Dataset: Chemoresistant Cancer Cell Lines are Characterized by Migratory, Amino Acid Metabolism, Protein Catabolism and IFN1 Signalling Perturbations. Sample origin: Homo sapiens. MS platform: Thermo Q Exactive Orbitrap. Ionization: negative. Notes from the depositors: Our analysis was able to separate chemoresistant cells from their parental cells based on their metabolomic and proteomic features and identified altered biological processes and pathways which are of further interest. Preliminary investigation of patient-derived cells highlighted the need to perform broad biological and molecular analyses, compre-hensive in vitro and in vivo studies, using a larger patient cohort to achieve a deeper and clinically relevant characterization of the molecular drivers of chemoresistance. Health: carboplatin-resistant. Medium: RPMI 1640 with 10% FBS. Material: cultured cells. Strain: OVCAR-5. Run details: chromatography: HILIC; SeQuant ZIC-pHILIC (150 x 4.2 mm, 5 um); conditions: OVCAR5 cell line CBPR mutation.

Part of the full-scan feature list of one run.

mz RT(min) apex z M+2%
470.632 6.53 2.6e6 1 -
187.839 6.53 1.5e6 - -
185.886 6.54 1.6e6 - -
381.745 6.54 9.3e5 - -
377.749 6.54 8.3e5 - -
395.759 6.54 5.0e5 - -
278.770 6.54 3.8e5 - -
304.830 6.56 2.2e6 - -
89.941 6.56 7.4e5 - -
390.747 6.56 4.3e5 - -
203.880 6.57 7.1e5 - -
656.489 6.57 4.5e5 - -
383.736 6.57 4.4e5 - -
488.598 6.57 3.4e5 - -
173.869 6.59 4.1e5 - -
545.595 6.59 2.7e5 - -
183.889 6.60 1.4e6 - -
388.749 6.60 5.8e5 - -
280.767 6.60 2.8e5 - -
221.845 6.62 2.3e6 - -
567.557 6.62 8.3e5 - -
128.917 6.62 3.0e5 - -
484.693 6.62 2.4e5 - -
664.511 6.63 2.3e5 - -
312.776 6.65 9.9e5 - -
155.876 6.66 7.3e5 - -
91.939 6.66 3.6e5 - -
177.092 6.70 2.3e5 - -
293.176 6.71 1.4e6 - -
486.645 6.71 1.3e6 - -
180.872 6.71 7.6e5 - -
465.662 6.71 5.1e5 - -
402.744 6.71 4.1e5 - -
297.816 6.73 1.1e6 - -
401.706 6.73 9.6e5 - -
235.170 6.73 2.6e5 - -
318.809 6.73 2.6e5 - -
210.882 6.74 2.2e6 1 -
121.950 6.74 7.8e5 - -
577.575 6.74 6.8e5 - -
171.139 6.74 3.5e5 - -
668.509 6.74 2.6e5 - -
227.201 6.76 2.5e6 - -
376.729 6.76 9.2e5 - -
296.797 6.76 6.1e5 - -
223.843 6.76 4.0e5 - -
564.562 6.76 2.7e5 - -
648.496 6.76 2.4e5 - -
312.793 6.76 2.2e5 - -
309.783 6.77 2.6e5 - -
454.664 6.79 6.0e5 - -
463.663 6.79 5.9e5 - -
143.107 6.79 4.6e5 - -
386.749 6.80 4.7e5 - -
381.203 6.80 4.6e5 - -
585.203 6.80 4.3e5 - -
276.773 6.80 2.7e5 - -
399.710 6.82 2.2e6 1 -
115.076 6.82 1.3e6 - -
199.170 6.82 9.5e5 - -
494.592 6.82 8.8e5 - -
221.861 6.82 6.0e5 - -
484.648 6.82 5.4e5 - -
316.811 6.82 2.4e5 - -
154.087 6.83 4.5e5 - -
395.715 6.85 1.4e6 - -
171.102 6.85 6.1e5 - -
575.578 6.85 5.5e5 - -
385.234 6.85 4.4e5 2 -
228.204 6.85 4.3e5 - -
579.528 6.85 3.9e5 - -
551.270 6.85 3.2e5 - -
585.522 6.85 2.7e5 - -
208.884 6.86 2.4e6 - -
565.558 6.86 1.7e6 - -
405.659 6.86 1.7e6 - -
399.666 6.86 1.3e6 - -
492.594 6.86 1.3e6 - -
490.596 6.86 1.2e6 - -
654.490 6.86 7.6e5 - -
559.564 6.86 7.5e5 - -
238.108 6.86 7.2e5 - -
490.639 6.86 6.7e5 - -
212.880 6.86 5.8e5 - -
549.271 6.86 5.5e5 - -
493.675 6.86 3.7e5 - -
281.059 6.86 3.6e5 - -
181.991 6.86 3.3e5 - -
472.667 6.86 3.2e5 - -
666.509 6.86 2.7e5 - -
477.681 6.86 2.6e5 - -
239.140 6.86 2.4e5 - -
258.806 6.86 2.4e5 - -
391.285 6.88 1.3e6 1 -
488.643 6.88 1.3e6 - -
301.813 6.88 7.0e5 - -
650.494 6.88 6.9e5 - -
191.835 6.88 6.8e5 - -
579.575 6.88 5.1e5 - -
583.524 6.88 5.0e5 - -
753.511 6.88 4.1e5 1 -
745.421 6.88 3.2e5 - -
552.597 6.88 3.0e5 - -
775.438 6.88 2.7e5 - -
572.558 6.88 2.7e5 - -
467.660 6.88 2.6e5 - -
761.478 6.88 2.5e5 - -
227.092 6.88 2.4e5 - -
242.186 6.89 1.7e6 - -
178.873 6.89 8.5e5 - -
313.811 6.89 7.6e5 - -
241.996 6.89 7.1e5 - -
303.792 6.89 5.1e5 - -
406.740 6.89 4.9e5 - -
448.307 6.89 4.1e5 1 -
260.804 6.89 3.9e5 - -
388.726 6.89 3.7e5 - -
241.217 6.89 3.4e5 - -
554.595 6.89 3.0e5 - -
482.695 6.89 2.7e5 - -
164.035 6.89 2.6e5 - -
309.173 6.89 2.5e5 - -
299.815 6.91 1.4e6 - -
299.796 6.91 6.9e5 - -
130.931 6.91 6.6e5 - -
110.024 6.91 6.2e5 - -
219.863 6.91 6.0e5 - -
587.201 6.91 4.6e5 - -
481.658 6.91 4.1e5 - -
242.994 6.91 3.7e5 - -
91.022 6.91 2.7e5 - -
757.436 6.91 2.3e5 - -
279.080 6.92 2.6e6 1 -
171.066 6.92 2.0e6 - -
315.809 6.92 9.5e5 - -
301.794 6.92 8.5e5 - -
527.344 6.92 8.3e5 - -
404.742 6.92 7.9e5 - -
390.726 6.92 7.8e5 - -
149.061 6.92 5.8e5 - -
392.724 6.92 5.8e5 1 -
317.807 6.92 5.4e5 - -
226.877 6.92 5.0e5 - -
189.113 6.92 4.8e5 - -
495.673 6.92 3.7e5 - -
479.658 6.92 3.6e5 - -
142.100 6.92 3.1e5 - -
132.929 6.92 2.7e5 - -
289.796 6.92 2.6e5 - -
319.760 6.92 2.3e5 - -
187.858 6.92 2.2e5 - -
127.040 6.94 1.5e6 - -
288.156 6.94 1.3e6 1 -
236.093 6.94 9.3e5 - -
157.087 6.94 5.7e5 - -
224.879 6.94 4.9e5 - -
287.161 6.94 3.6e5 - -
369.727 6.94 3.5e5 - -
323.105 6.94 3.3e5 - -
169.087 6.94 2.5e5 - -
145.087 6.94 2.4e5 - -
165.055 6.95 6.0e5 - -
210.863 6.95 4.3e5 - -
458.660 6.95 3.1e5 - -
129.092 6.95 2.3e5 - -
1031.551 6.97 1.9e6 1 31
414.970 6.97 1.1e6 - -
652.492 6.97 9.7e5 - -
203.002 6.97 8.7e5 - -
456.662 6.97 6.4e5 - -
375.030 6.97 6.3e5 - -
581.526 6.97 6.3e5 - -
416.968 6.97 6.2e5 - -
741.425 6.97 5.9e5 - -
496.589 6.97 5.2e5 - -
823.392 6.97 4.9e5 - -
212.861 6.97 4.2e5 - -
743.423 6.97 4.1e5 - -
241.072 6.97 3.9e5 - -
226.018 6.97 3.9e5 - -
89.489 6.97 3.3e5 - -
135.971 6.97 2.8e5 - -
670.458 6.97 2.5e5 - -
480.622 6.97 2.5e5 - -
184.061 6.97 2.3e5 - -
376.014 6.98 2.2e6 - -
157.050 6.98 2.1e6 - -
365.731 6.98 2.0e6 - -
579.216 6.98 1.6e6 - -
367.729 6.98 1.2e6 - -
237.124 6.98 1.2e6 - -
363.733 6.98 1.1e6 - -
724.130 6.98 9.3e5 - -
206.082 6.98 9.0e5 - -
707.104 6.98 8.4e5 - -
769.025 6.98 7.3e5 - -
193.007 6.98 7.3e5 - -
464.301 6.98 7.0e5 - -
88.263 6.98 6.4e5 - -
213.077 6.98 6.0e5 - -
